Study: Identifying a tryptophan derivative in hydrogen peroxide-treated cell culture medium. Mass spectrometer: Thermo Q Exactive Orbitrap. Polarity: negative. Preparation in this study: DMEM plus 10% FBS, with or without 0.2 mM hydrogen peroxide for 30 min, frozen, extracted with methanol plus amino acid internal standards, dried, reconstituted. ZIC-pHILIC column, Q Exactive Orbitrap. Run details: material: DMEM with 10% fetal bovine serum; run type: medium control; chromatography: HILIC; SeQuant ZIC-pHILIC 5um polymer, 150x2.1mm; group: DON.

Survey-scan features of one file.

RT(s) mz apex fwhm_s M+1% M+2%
445 143.0353 3.6e4 9 - -
445 231.0996 3.5e4 17 - -
445 213.0133 3.4e4 18 - -
445 164.0456 3.4e4 46 - -
445 169.0512 3.3e4 23 - -
445 241.0841 3.2e4 44 - -
445 109.0508 3.2e4 24 - -
445 141.0659 3.2e4 17 - -
445 218.1043 3.0e4 24 - -
445 197.0827 2.8e4 22 - -
445 257.1155 2.8e4 22 - -
445 151.0696 2.6e4 24 - -
445 199.0617 2.6e4 14 - -
445 266.1161 2.5e4 24 - -
445 172.0508 2.4e4 17 - -
445 215.0932 2.3e4 24 - -
445 269.1157 2.3e4 25 - -
445 126.0663 2.3e4 20 - -
445 149.0823 2.2e4 22 - -
445 234.0993 2.1e4 22 - -
445 188.0822 2.1e4 13 - -
445 244.0838 2.1e4 15 - -
445 176.0933 2.1e4 22 - -
445 218.0679 2.1e4 46 - -
445 158.0350 2.1e4 47 - -
445 144.0438 2.0e4 11 - -
445 226.1095 1.8e4 17 - -
445 268.0953 1.8e4 13 - -
445 246.0994 1.7e4 20 - -
446 123.0302 2.8e4 46 - -
447 281.0540 1.4e5 10 12 -
447 150.0163 6.6e4 14 - -
447 129.1113 2.5e4 10 - -
447 79.0290 1.8e4 50 - -
447 169.0115 1.6e4 15 - -
448 129.0052 1.4e5 20 - -
448 235.0721 5.8e4 14 - -
448 310.0967 3.7e4 18 - -
448 256.9785 3.0e4 14 - -
448 184.9891 2.8e4 15 - -
